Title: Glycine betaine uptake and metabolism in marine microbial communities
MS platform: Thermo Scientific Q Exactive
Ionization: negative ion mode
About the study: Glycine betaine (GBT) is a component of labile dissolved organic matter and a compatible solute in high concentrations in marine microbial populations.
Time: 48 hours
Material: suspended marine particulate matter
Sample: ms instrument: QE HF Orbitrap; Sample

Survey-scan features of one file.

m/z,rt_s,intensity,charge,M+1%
236.9147,1249,1.4e5,-,-
247.9121,1250,1.9e5,-,-
61.0368,1250,1.8e5,-,-
280.9059,1250,1.5e5,-,-
63.9995,1250,1.2e5,-,-
66.0086,1252,3.1e5,-,-
84.0079,1252,9.8e4,-,-
61.0267,1253,2.4e5,-,-
60.9567,1255,3.5e5,-,-
239.9234,1255,1.7e5,-,-
346.8780,1255,1.2e5,-,-
286.9229,1256,1.1e5,-,-
60.9780,1258,2.5e5,-,-
227.8533,1258,1.9e5,-,-
107.0370,1258,1.1e5,-,-
265.9106,1258,8.7e4,-,-
131.0354,1259,6.6e5,-,-
118.0400,1259,6.1e5,-,-
130.0401,1259,5.5e5,-,-
157.0512,1259,5.1e5,-,-
90.0086,1259,4.2e5,-,-
160.0509,1259,3.1e5,-,-
133.0398,1259,3.0e5,-,-
146.0351,1259,2.8e5,-,-
144.0558,1259,2.1e5,-,-
173.0462,1259,2.1e5,-,-
190.0730,1259,2.1e5,-,-
198.0780,1259,2.0e5,-,-
135.0554,1259,1.8e5,-,-
191.0934,1259,1.7e5,-,-
179.0569,1259,1.3e5,-,-
61.0053,1260,2.1e5,-,-
249.9703,1260,1.4e5,-,-
304.9207,1261,1.7e5,-,-
259.9199,1261,1.4e5,-,-
189.0777,1262,3.4e5,-,-
164.0458,1262,3.1e5,-,-
120.0193,1262,2.2e5,-,-
113.0345,1262,2.1e5,-,-
161.0461,1262,2.1e5,-,-
150.0300,1262,2.0e5,-,-
138.0299,1262,1.8e5,-,-
173.0826,1262,1.7e5,-,-
198.9556,1263,8.5e4,-,-
61.0269,1264,2.4e5,-,-
222.9147,1264,2.0e5,-,-
227.8500,1264,2.0e5,-,-
123.9010,1264,1.3e5,-,-
157.0115,1264,1.3e5,-,-
60.0161,1264,1.2e5,-,-
188.9538,1264,1.1e5,-,-
289.8979,1264,1.0e5,-,-
188.9389,1264,9.9e4,-,-
81.0446,1265,5.4e5,-,-
107.0240,1265,4.8e5,-,-
108.0192,1265,4.4e5,-,-
171.0669,1265,4.2e5,-,-
152.0457,1265,3.3e5,-,-
93.0082,1265,3.3e5,-,-
172.0622,1265,2.5e5,-,-
69.0082,1265,2.4e5,-,-
84.0191,1265,2.2e5,-,-
96.0080,1265,1.9e5,-,-
146.0715,1265,1.8e5,-,-
116.0244,1265,1.7e5,-,-
216.0888,1265,1.6e5,-,-
239.9233,1265,1.3e5,-,-
134.0714,1265,1.3e5,-,-
138.0188,1265,1.3e5,-,-
128.0343,1265,1.1e5,-,-
294.9042,1267,1.4e5,-,-
129.0295,1267,8.5e4,-,-
268.9187,1270,1.9e5,-,-
276.9075,1270,1.1e5,-,-
135.9441,1271,1.0e5,-,-
166.9568,1272,8.5e4,-,-
102.0549,1273,1.0e5,-,-
60.8695,1274,5.0e5,-,-
227.8511,1274,2.1e5,-,-
105.9348,1274,1.0e5,-,-
188.9390,1275,9.2e4,-,-
165.0186,1276,1.3e5,-,-
72.9919,1276,1.0e5,-,-
61.9982,1277,1.7e5,-,-
61.0270,1278,2.4e5,-,-
63.9995,1278,1.7e5,-,-
61.0047,1279,2.8e5,-,-
90.0086,1279,2.6e5,-,-
67.0290,1279,2.5e5,-,-
119.0241,1279,2.2e5,-,-
172.0622,1279,1.8e5,-,-
144.0558,1279,1.8e5,-,-
178.0617,1279,1.2e5,-,-
184.0622,1279,9.4e4,-,-
132.9834,1281,2.7e5,-,-
191.0570,1281,1.4e5,-,-
286.9229,1281,1.2e5,-,-
265.9101,1282,1.1e5,-,-
116.9275,1283,4.0e5,-,-
157.0512,1283,3.2e5,-,-
116.0244,1283,1.3e5,-,-
166.0615,1284,2.4e5,-,-
201.0778,1284,1.8e5,-,-
248.9223,1284,1.7e5,-,-
164.0458,1284,1.7e5,-,-
133.0397,1284,1.6e5,-,-
146.0715,1284,1.5e5,-,-
123.0189,1284,1.5e5,-,-
134.0715,1284,8.1e4,-,-
122.0349,1285,6.8e5,-,-
107.0240,1285,4.8e5,-,-
61.0359,1285,2.6e5,-,-
161.0461,1285,2.0e5,-,-
190.0729,1285,1.7e5,-,-
198.0780,1285,1.7e5,-,-
150.0300,1285,1.7e5,-,-
216.0888,1285,1.5e5,-,-
94.0287,1285,1.2e5,-,-
182.9551,1285,7.8e4,-,-
227.8527,1286,2.0e5,-,-
312.9022,1286,1.6e5,-,-
60.8695,1287,7.0e5,-,-
100.9845,1287,3.9e5,-,-
60.9793,1287,1.8e5,-,-
60.9739,1287,1.3e5,-,-
61.0012,1288,6.7e5,-,-
61.0271,1288,2.9e5,-,-
249.9704,1288,1.2e5,-,-
294.9047,1288,1.1e5,-,-
188.9539,1288,8.5e4,-,-
121.0284,1289,2.4e5,-,-
256.9111,1289,2.2e5,-,-
61.0075,1289,1.6e5,-,-
120.0557,1291,5.4e5,-,-
162.0665,1291,2.9e5,-,-
144.0558,1291,1.7e5,-,-
96.0556,1292,1.5e5,-,-
